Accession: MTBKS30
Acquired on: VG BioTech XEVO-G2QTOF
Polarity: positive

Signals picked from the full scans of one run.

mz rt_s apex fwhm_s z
423.289 339 1.5e3 3 1
405.279 339 1.3e3 3 -
721.337 340 3.4e3 3 1
594.310 340 1.7e3 3 -
533.221 340 1.4e3 4 -
485.254 342 2.1e3 4 1
525.268 343 1.5e3 4 1
1088.496 343 1.8e3 3 -
707.364 343 1.2e3 3 1
441.300 343 4.7e3 3 1
1087.494 343 2.2e3 3 -
423.289 343 1.9e3 3 -
1169.460 343 1.3e3 2 -
533.214 347 1.2e3 1 -
532.209 348 5.6e3 4 1
1054.510 348 1.5e3 1 1
434.240 348 1.3e3 3 -
1153.460 348 2.1e3 1 -
531.205 348 1.7e4 4 -
452.251 348 1.9e3 1 -
549.216 348 8.4e3 7 -
415.227 348 2.8e3 5 -
1173.492 349 1.2e3 0 1
1115.440 349 1.4e3 1 -
433.237 349 4.0e3 5 -
1134.447 349 3.5e3 5 -
1071.499 349 1.2e4 6 -
451.248 349 5.9e3 6 -
1035.477 349 5.2e3 6 1
735.305 349 2.0e3 2 -
169.086 349 5.5e4 9 -
1053.488 349 7.3e3 6 1
1133.445 349 5.1e3 6 -
1173.471 349 2.0e3 4 -
123.080 350 8.4e3 9 -
381.137 350 4.9e3 8 -
550.220 350 2.6e3 6 -
570.230 350 1.9e3 6 -
1169.466 350 4.7e4 7 1
1072.502 350 7.2e3 6 -
1151.456 350 7.1e3 6 1
973.530 350 1.6e3 5 -
125.096 350 9.7e3 9 -
1017.467 350 2.2e3 4 -
1090.512 350 1.0e4 5 1
452.253 350 1.7e3 3 -
170.089 350 6.2e3 9 1
1135.447 350 1.7e3 5 -
1037.484 350 1.4e3 5 1
283.169 350 2.1e3 8 -
567.227 350 7.1e4 8 1
1089.509 350 1.8e4 6 -
1171.470 350 1.6e4 6 1
469.259 350 1.2e4 7 1
487.270 350 5.8e3 6 1
1169.967 350 1.3e3 3 -
1153.459 351 2.4e3 4 -
301.180 351 1.6e3 5 -
1055.496 351 1.8e3 2 -
1073.504 352 3.2e3 7 -
1152.442 355 1.4e3 1 -
1172.490 355 1.4e3 1 -
485.254 362 2.4e3 3 -
283.170 368 1.8e3 3 1
111.020 368 1.6e3 13 -
567.226 370 1.8e3 1 -
171.102 370 5.4e3 3 -
549.215 370 1.4e3 2 -
569.243 371 2.6e3 3 -
567.230 371 2.0e3 1 1
567.226 371 1.7e3 2 -
453.264 373 1.7e3 4 1
1059.525 373 1.6e3 3 1
533.221 374 1.8e3 4 1
1057.519 374 6.2e3 3 -
365.141 374 1.2e3 2 1
169.086 374 2.4e4 4 1
1137.476 374 7.9e3 3 1
551.232 374 1.1e4 4 1
125.096 374 4.3e3 4 -
1039.510 374 3.1e3 3 1
435.254 374 3.1e3 4 -
123.080 374 3.0e3 4 1
471.274 374 5.5e3 4 1
1058.523 374 3.7e3 3 -
451.250 385 1.4e3 3 -
515.211 385 2.7e3 4 1
293.191 390 1.2e3 2 -
171.102 391 4.4e3 4 -
435.253 391 2.5e3 3 1
453.264 393 1.6e3 4 -
423.291 403 1.9e3 3 1
449.232 407 2.0e3 4 -
453.264 410 1.7e3 3 1
267.174 410 1.4e3 3 1
437.268 410 1.3e3 2 1
452.254 412 1.7e3 1 -
526.230 413 1.4e3 5 -
759.362 413 2.2e3 4 1
1013.492 413 2.2e3 5 1
515.732 413 1.4e3 4 -
283.607 413 2.9e3 6 2
302.184 413 3.1e3 4 1
505.301 413 1.4e3 3 1
169.086 413 3.0e4 4 1
265.159 414 7.1e3 4 -
758.362 414 3.1e3 4 -
304.120 414 1.4e3 5 2
973.532 414 9.3e4 3 1
469.259 414 5.1e4 4 -
301.180 414 1.4e4 4 -
1011.488 414 8.3e3 5 -
125.096 414 6.0e3 4 1
504.297 414 4.0e3 6 -
955.522 414 3.8e3 3 1
532.328 414 3.4e3 5 1
938.515 414 2.1e3 4 -
123.080 414 4.8e3 4 -
452.252 414 2.2e3 4 -
515.230 414 2.0e3 3 -
283.170 414 2.2e4 4 1
433.238 414 7.8e3 4 1
1001.493 414 2.8e3 3 2
995.512 414 1.4e3 2 -
470.263 414 1.6e4 4 1
525.226 414 4.1e3 5 -
937.511 414 3.3e3 3 -
758.864 414 2.4e3 4 1
415.228 414 1.9e3 4 -
266.160 414 1.5e3 1 -
451.249 414 7.1e3 4 -
1012.492 414 4.8e3 4 -
266.164 414 1.4e3 2 -
284.605 415 1.4e3 5 -
995.513 415 1.5e3 2 -
453.264 430 1.2e3 4 1
514.317 433 1.8e3 3 1
433.238 434 6.8e3 4 -
451.248 434 2.8e3 5 -
486.285 434 2.4e3 3 1
415.228 434 1.8e3 4 1
507.215 434 1.7e3 5 1
434.241 434 2.1e3 4 -
452.250 434 1.3e3 4 -
435.253 443 4.8e3 4 1
267.175 443 1.8e3 4 -
293.189 443 1.3e3 4 -
311.201 444 2.3e3 3 1
453.264 444 1.5e3 4 -
177.055 447 3.6e3 4 -
149.023 447 3.3e3 4 -
451.249 467 2.0e3 4 1
267.175 477 2.7e3 4 -
453.264 477 4.7e3 3 1
285.185 477 4.4e3 4 -
488.301 477 1.9e3 5 -
169.086 478 5.9e3 4 1
941.541 478 5.7e3 3 1
979.496 478 1.5e3 3 1
516.334 478 1.3e3 3 -
509.231 478 2.0e3 4 -
520.347 547 1.5e3 1 -
520.339 548 1.9e3 4 -
149.023 607 1.9e3 5 -
112.018 644 2.6e3 96 -
111.020 644 5.5e3 126 -
607.256 649 1.8e3 4 1
263.236 651 1.3e3 3 -
280.264 651 3.1e3 3 1
598.630 654 2.3e3 2 -
267.268 656 6.0e3 7 -
626.660 656 2.2e3 3 1
435.290 656 1.3e3 4 -
600.415 657 7.8e3 2 1
633.417 657 2.5e3 2 1
618.422 657 2.4e3 2 -
317.210 657 1.6e3 4 1
268.272 657 1.3e3 7 -
167.107 657 1.2e3 3 -
599.410 657 9.6e3 2 -
383.258 657 1.6e3 4 1
617.419 657 6.3e3 2 -
581.398 657 1.3e3 2 -
383.253 657 1.2e3 1 -
616.411 657 5.2e3 2 -
615.406 657 3.4e3 3 -
381.243 658 1.6e3 9 -
181.122 658 3.6e3 6 -
283.263 659 4.8e3 10 1
794.244 661 2.3e3 2 -
693.184 661 1.2e3 2 -
793.245 661 3.9e3 3 -
777.246 661 1.6e3 2 -
794.255 662 2.0e3 2 -
281.248 662 1.7e3 12 -
338.342 663 5.9e3 4 1
85.076 664 2.2e3 26 -
270.279 665 2.4e3 3 -
256.264 665 5.1e3 2 1
620.265 666 5.9e3 4 -
621.273 666 9.7e4 3 1
1241.536 666 1.1e4 2 1
282.280 667 2.4e4 2 1
659.229 668 2.2e3 4 -
147.931 669 3.5e3 27 -
188.958 669 4.2e3 27 -
599.414 669 1.6e3 3 1
149.931 670 3.6e3 27 -
101.071 671 3.2e3 25 -
637.268 671 1.3e3 3 1
593.278 672 4.5e4 3 1
592.270 672 4.5e3 3 -
271.275 672 3.6e3 3 1
190.958 673 4.0e3 28 -
599.411 674 2.8e3 3 1
181.122 674 1.9e3 3 1
661.412 674 1.2e3 2 1
224.165 675 3.1e3 22 1
299.200 675 1.4e3 3 -
338.342 678 3.8e3 4 -
422.303 678 1.4e3 2 1
104.107 678 1.2e3 6 -
600.415 679 1.4e3 2 -
384.347 679 1.3e3 2 -
181.122 679 1.3e3 1 -
599.411 680 2.7e3 3 -
299.201 680 1.3e3 3 -
142.123 681 1.3e3 3 -
623.286 684 2.0e3 4 -
1214.580 684 1.5e4 3 1
607.293 685 2.8e5 3 1
622.279 685 2.3e3 3 -
1213.577 685 1.8e4 3 -
606.285 685 6.8e3 3 -
655.278 685 4.8e3 3 1
651.283 685 3.3e3 3 -
639.282 685 3.1e3 3 1
1216.582 685 1.8e3 3 -
1251.533 685 3.9e3 4 1
652.286 685 1.5e3 3 -
645.249 687 8.5e3 6 1
310.311 689 2.7e3 2 1
281.295 689 1.5e3 4 -
391.284 690 5.4e3 4 -
149.023 690 2.4e3 3 -
336.325 691 1.3e3 2 -
429.240 691 5.1e3 4 -
392.288 691 1.6e3 3 -
430.244 691 1.4e3 4 -
853.565 692 2.8e3 5 -
765.531 693 1.6e3 1 -
854.564 693 1.3e3 1 -
854.572 693 1.3e3 6 1
898.600 694 1.2e3 3 -
809.539 694 2.9e3 6 1
897.591 694 2.1e3 6 -
787.457 694 1.6e3 1 -
677.461 694 2.9e3 5 -
722.487 694 1.4e3 3 -
678.464 695 1.2e3 5 -
700.558 695 1.4e3 2 -
633.435 695 2.7e3 5 1
656.531 695 1.2e3 3 -
721.488 696 2.8e3 7 -
766.522 696 2.0e3 5 1
792.563 696 2.2e3 3 1
766.534 696 1.3e3 1 -
585.452 696 6.1e3 4 1
589.409 696 2.1e3 5 1
764.532 696 4.9e3 5 -
679.347 696 2.3e3 6 -
785.461 697 2.4e4 6 1
788.464 697 1.5e3 4 -
765.521 697 4.2e3 7 -
720.383 697 1.2e3 3 -
759.410 697 3.7e3 5 -
501.356 697 1.8e3 5 -
787.464 697 4.7e3 5 -
545.383 697 1.6e3 4 -
741.346 697 1.3e3 4 -
719.378 698 2.6e3 6 -
760.414 698 1.7e3 6 1
792.572 699 1.3e3 1 -
759.394 700 1.4e3 1 -
677.459 701 1.2e3 3 -
787.477 710 1.4e3 2 -
614.489 711 1.3e3 4 -
813.493 712 1.9e4 6 -
792.568 712 2.7e3 1 1
788.443 712 1.5e3 2 -
815.497 712 4.0e3 7 -
820.601 712 1.2e3 2 -
787.447 712 3.9e3 4 -
793.566 712 1.5e3 4 -
613.485 712 3.1e3 4 -
788.462 712 1.4e3 1 1
747.410 712 2.0e3 6 -
814.497 712 9.2e3 6 -
707.380 713 1.9e3 3 1
792.562 713 2.9e3 5 -
788.452 713 1.8e3 2 1
787.456 714 2.6e3 1 -
338.342 714 2.2e4 3 1
787.443 715 2.4e3 4 -
707.382 716 1.2e3 2 -
814.497 719 1.7e3 1 -
881.598 719 1.5e3 2 -
705.495 720 1.3e3 1 -
837.570 721 1.3e3 3 1
749.519 721 1.3e3 4 1
245.115 722 1.2e3 28 -
793.542 722 1.2e3 1 -
465.334 729 1.7e3 4 -
815.507 732 1.4e3 2 -
815.514 735 1.4e3 1 1
245.114 746 1.2e3 1 -
245.115 747 1.2e3 9 -
144.982 755 2.9e3 5 -
146.980 755 1.4e3 4 -
102.128 756 2.8e3 6 1
104.107 759 1.6e3 5 -
977.564 766 1.4e3 1 -
142.123 766 2.1e3 1 -
354.934 766 1.4e3 1 -
184.986 766 3.5e4 0 1
140.995 766 9.1e3 1 -
975.545 766 8.8e3 1 -
139.988 766 8.7e3 1 -
365.111 766 5.1e3 1 -
143.958 766 3.9e3 0 -
90.506 766 3.7e3 1 -
141.983 766 3.5e3 0 -
142.991 766 3.3e3 0 -
151.035 766 2.6e3 1 -
977.533 766 1.8e3 1 -
160.097 766 1.7e3 1 -
91.504 766 1.5e3 1 -
959.569 766 1.5e3 1 -
954.620 766 1.5e3 1 1
145.954 766 1.4e3 0 -
383.078 766 1.3e3 1 -
947.514 766 1.2e3 1 1
381.080 767 1.7e4 1 -
106.086 767 7.7e3 1 1
182.985 767 3.3e3 1 1
176.092 767 2.0e3 1 -
110.020 767 3.0e3 1 -
976.559 767 2.6e3 0 -
223.989 767 5.6e3 1 1
182.962 767 3.4e3 1 -
613.486 767 1.8e3 1 -
163.039 767 1.5e3 2 -
94.045 767 1.3e3 1 -
130.050 767 1.2e3 2 -
148.060 767 1.2e3 2 -
140.995 768 7.6e3 2 1
497.259 768 3.1e3 2 2
291.890 768 1.4e3 1 -
184.986 768 3.1e4 2 1
141.983 768 4.8e3 2 -
143.959 768 4.5e3 2 -
188.979 768 2.1e3 2 -
131.533 768 1.9e3 2 -
195.994 768 1.5e3 2 -
111.020 768 4.9e4 3 -
112.018 768 2.2e4 3 -
139.988 768 1.2e4 2 -
111.521 768 6.3e3 2 -
113.017 768 3.5e3 3 -
145.953 768 1.8e3 2 1
90.506 768 8.6e3 2 -
156.990 768 2.5e3 4 -
112.519 768 4.3e3 2 1
115.964 768 1.5e3 2 -
91.504 768 3.3e3 2 -
182.962 772 1.4e3 5 -
126.972 773 1.5e3 3 -
167.998 773 1.3e3 3 1
241.883 776 1.2e3 1 -
282.912 776 1.4e3 4 1
241.885 776 1.5e3 6 -
89.506 780 2.1e3 3 -
110.020 780 5.1e3 10 -
154.990 780 2.4e3 11 -
169.976 781 1.3e3 5 -
184.985 782 1.3e3 19 -
182.985 782 4.0e3 20 -
169.977 783 1.2e3 3 -
169.973 784 1.3e3 1 -
113.964 787 2.4e3 28 -
130.966 792 3.0e3 28 1
128.951 793 1.8e3 16 -
186.956 793 1.9e3 26 -
158.961 796 6.1e3 34 -
159.968 822 1.2e3 13 -
118.942 830 2.2e3 35 -
